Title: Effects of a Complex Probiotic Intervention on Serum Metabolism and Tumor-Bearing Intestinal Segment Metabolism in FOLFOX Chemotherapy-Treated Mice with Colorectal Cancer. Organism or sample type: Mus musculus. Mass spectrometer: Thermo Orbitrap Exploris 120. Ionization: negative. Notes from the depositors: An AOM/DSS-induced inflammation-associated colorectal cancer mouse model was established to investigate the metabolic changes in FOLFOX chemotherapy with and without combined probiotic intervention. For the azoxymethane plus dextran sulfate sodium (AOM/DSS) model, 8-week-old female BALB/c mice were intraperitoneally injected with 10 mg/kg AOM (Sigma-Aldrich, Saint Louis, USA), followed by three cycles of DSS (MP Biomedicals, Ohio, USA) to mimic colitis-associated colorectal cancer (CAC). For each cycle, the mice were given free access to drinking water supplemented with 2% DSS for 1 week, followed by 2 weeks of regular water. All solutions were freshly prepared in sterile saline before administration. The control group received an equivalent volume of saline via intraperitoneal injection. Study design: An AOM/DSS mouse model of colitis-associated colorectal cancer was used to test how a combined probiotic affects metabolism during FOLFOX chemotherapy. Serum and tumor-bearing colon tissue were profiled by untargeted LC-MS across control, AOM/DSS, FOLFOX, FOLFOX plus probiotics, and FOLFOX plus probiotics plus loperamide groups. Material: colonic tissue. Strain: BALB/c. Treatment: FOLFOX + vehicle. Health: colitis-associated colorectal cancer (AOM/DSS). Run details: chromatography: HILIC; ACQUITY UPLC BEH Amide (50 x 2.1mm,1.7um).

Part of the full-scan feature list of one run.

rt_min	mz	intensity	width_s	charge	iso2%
4.81	348.915	4.6e5	65	-	-
4.81	156.936	2.6e5	34	-	-
4.81	293.062	2.6e5	20	-	-
4.81	352.848	1.8e5	30	-	-
4.81	554.823	9.7e4	25	-	-
4.81	586.993	9.4e4	13	-	-
4.81	407.013	7.6e4	20	-	-
4.81	504.991	7.2e4	10	-	-
4.82	391.039	2.3e5	16	-	-
4.82	271.080	2.0e5	19	-	-
4.82	467.034	1.8e5	13	-	-
4.82	309.036	9.8e4	16	-	-
4.83	173.104	9.0e5	16	1	-
4.83	489.017	1.5e5	14	-	-
4.83	428.995	6.8e4	21	-	-
4.83	608.974	6.8e4	13	-	-
4.84	255.107	2.1e5	38	-	-
4.84	510.998	9.7e4	18	-	-
4.84	288.887	8.5e4	23	-	-
4.84	369.058	7.7e4	16	-	-
4.86	135.031	9.6e4	115	-	-
4.86	413.021	9.5e4	19	-	-
4.87	349.915	8.4e4	34	-	-
4.87	191.004	8.4e4	4	-	-
4.88	145.098	4.2e5	16	-	-
4.88	265.056	1.3e5	15	-	-
4.89	323.145	1.2e5	8	-	-
4.89	421.121	7.4e4	8	-	-
4.90	100.933	9.3e4	59	-	-
4.91	372.834	1.0e5	34	-	-
4.92	274.989	2.3e5	26	-	-
4.92	280.908	1.4e5	39	-	-
4.94	385.005	1.9e5	32	-	-
4.95	118.998	4.8e5	34	-	-
4.96	242.872	7.6e4	29	-	-
4.98	260.962	1.4e5	54	-	-
4.98	295.994	1.0e5	33	-	-
4.98	374.966	9.4e4	28	-	-
4.99	238.910	1.3e5	46	-	-
5.00	276.894	2.7e5	35	-	-
5.00	396.854	1.6e5	32	-	-
5.00	149.009	9.7e4	28	-	-
5.00	138.970	7.5e4	39	-	-
5.02	360.951	1.1e5	32	-	-
5.02	368.834	7.7e4	40	-	-
5.03	116.982	2.5e5	40	-	-
5.03	103.040	7.6e4	53	-	-
5.06	334.850	6.8e4	34	-	-
5.10	117.928	8.6e4	29	-	-
5.11	292.868	1.1e5	31	-	-
5.11	313.890	9.2e4	19	-	-
5.11	256.949	7.9e4	31	-	-
5.11	532.786	6.9e4	30	-	-
5.12	311.855	2.3e5	30	-	-
5.12	237.870	1.3e5	25	-	-
5.12	358.868	1.2e5	32	-	-
5.13	116.928	8.2e5	31	-	-
5.13	309.855	4.1e5	31	-	-
5.13	298.930	3.8e5	55	-	-
5.13	308.854	2.3e5	29	-	-
5.13	176.943	8.6e4	34	-	-
5.13	239.871	8.2e4	27	-	-
5.13	449.950	7.5e4	26	-	-
5.14	289.948	7.2e5	35	-	-
5.14	312.854	5.4e5	31	-	-
5.14	290.945	4.2e5	36	-	-
5.14	246.949	3.8e5	35	-	-
5.14	310.854	3.7e5	31	-	-
5.14	181.947	3.6e5	56	-	-
5.14	306.856	3.3e5	31	-	-
5.14	293.996	3.2e5	32	-	-
5.14	173.965	2.3e5	34	-	-
5.14	314.857	2.2e5	28	-	-
5.14	390.980	2.1e5	33	-	-
5.14	284.918	2.1e5	18	-	-
5.14	176.895	1.6e5	24	-	-
5.14	256.918	1.5e5	41	-	-
5.14	126.905	1.5e5	53	-	-
5.14	412.827	1.5e5	29	-	-
5.14	368.921	1.4e5	31	-	-
5.14	235.912	1.3e5	19	-	-
5.14	378.962	1.0e5	31	-	-
5.14	253.923	9.1e4	22	-	-
5.14	294.879	8.7e4	26	-	-
5.14	316.888	7.3e4	33	-	-
5.14	352.966	7.1e4	24	-	-
5.16	252.923	9.5e5	25	-	-
5.16	178.972	8.5e5	54	-	-
5.16	273.882	6.6e5	23	-	-
5.16	350.859	5.9e5	17	1	-
5.16	312.890	4.6e5	20	-	-
5.16	192.911	4.2e5	22	-	-
5.16	371.973	3.9e5	29	-	-
5.16	450.947	2.9e5	28	1	-
5.16	274.880	2.7e5	20	-	-
5.16	390.831	2.7e5	18	-	-
5.16	240.870	1.9e5	30	-	-
5.16	387.832	1.8e5	17	-	-
5.16	384.833	1.5e5	18	-	-
5.16	238.869	1.4e5	27	-	-
5.16	88.991	1.3e5	16	-	-
5.16	426.893	1.2e5	28	-	-
5.16	348.900	9.9e4	18	-	-
5.16	396.908	8.5e4	29	-	-
5.16	198.983	8.4e4	36	-	-
5.16	276.949	7.4e4	57	-	-
5.16	260.891	6.8e4	35	-	-
5.17	196.903	3.6e5	24	-	-
5.17	330.900	3.2e5	18	1	-
5.17	84.951	2.5e5	35	-	-
5.17	301.905	1.6e5	40	-	-
5.17	270.888	1.5e5	23	-	-
5.17	389.832	1.4e5	16	-	-
5.17	380.933	1.3e5	27	-	-
5.17	270.925	9.8e4	15	-	-
5.17	175.946	9.5e4	33	-	-
5.17	390.867	9.3e4	20	-	-
5.17	236.869	8.1e4	21	-	-
5.17	408.878	8.0e4	9	-	-
5.18	340.930	1.0e6	23	1	10
5.18	444.903	3.6e5	20	1	-
5.18	154.062	2.4e5	35	-	-
5.18	418.902	2.1e5	32	1	-
5.18	282.957	2.0e5	36	-	-
5.18	260.975	2.0e5	58	-	-
5.18	263.951	1.6e5	25	-	-
5.18	294.905	1.5e5	35	-	-
5.18	264.949	1.0e5	22	-	-
5.18	428.835	9.6e4	9	-	-
5.18	380.866	9.6e4	17	-	-
5.18	354.871	9.6e4	21	-	-
5.18	443.906	9.1e4	11	-	-
5.18	319.062	8.6e4	24	-	-
5.18	236.910	8.5e4	19	-	-
5.18	317.879	8.4e4	37	-	-
5.18	522.881	8.3e4	18	-	-
5.18	485.132	8.3e4	17	-	-
5.18	326.187	7.5e4	19	-	-
5.19	82.954	6.6e5	39	-	-
5.19	365.929	4.0e5	31	-	-
5.19	198.954	2.6e5	62	-	-
5.19	200.943	2.2e5	22	-	-
5.19	254.882	2.0e5	11	-	-
5.19	388.831	1.9e5	19	-	-
5.19	260.909	1.4e5	23	-	-
5.19	386.831	1.2e5	11	-	-
5.19	297.152	1.0e5	23	-	-
5.19	197.920	1.0e5	42	-	-
5.19	392.833	9.9e4	17	-	-
5.19	408.972	9.1e4	33	-	-
5.19	348.933	8.0e4	14	-	-
5.19	304.999	7.3e4	27	-	-
5.19	236.987	7.0e4	21	-	-
5.20	499.148	1.5e5	18	1	-
5.20	332.860	8.8e4	14	-	-
5.20	372.882	8.0e4	19	-	-
5.20	156.944	6.8e4	22	-	-
5.22	259.923	1.1e5	18	-	-
5.22	334.895	1.0e5	39	-	-
5.22	278.920	8.3e4	22	-	-
5.22	364.960	7.4e4	23	-	-
5.22	285.931	7.0e4	27	-	-
5.22	292.891	6.9e4	19	-	-
5.23	154.947	9.2e5	22	-	-
5.23	232.924	3.5e5	22	-	-
5.23	227.004	3.1e5	30	-	-
5.23	244.960	8.5e4	25	-	-
5.23	197.957	7.1e4	96	-	-
5.24	166.983	6.2e5	34	-	-
5.24	247.989	3.5e5	23	-	-
5.24	173.957	1.6e5	20	-	-
5.24	227.100	9.7e4	32	-	-
5.24	338.897	8.5e4	18	-	-
5.25	236.952	3.2e5	30	-	-
5.25	232.978	2.4e5	21	-	-
5.25	174.954	1.0e5	22	-	-
5.27	196.994	2.0e5	25	-	-
5.27	155.946	1.1e5	19	-	-
5.27	258.081	1.0e5	22	-	-
5.27	230.075	8.3e4	18	-	-
5.28	305.022	1.3e5	22	-	-
5.29	336.898	3.7e5	25	1	-
5.29	208.934	1.4e5	19	-	-
5.29	310.901	7.0e4	21	-	-
5.30	314.928	2.1e5	26	-	-
5.30	299.005	1.1e5	36	-	-
5.30	391.907	8.3e4	16	-	-
5.32	313.930	7.4e5	19	-	-
5.32	315.926	9.2e4	22	-	-
5.32	365.030	6.9e4	30	-	-
5.33	237.950	1.7e5	22	-	-
5.33	278.000	1.7e5	23	-	-
5.33	114.936	1.2e5	31	-	-
5.34	223.019	1.9e5	26	-	-
5.34	283.028	1.5e5	37	1	16
5.34	263.012	6.9e4	26	-	-
5.37	300.967	1.1e5	32	-	-
5.37	335.901	1.0e5	25	-	-
5.37	381.006	7.2e4	28	-	-
5.40	360.932	9.7e4	31	-	-
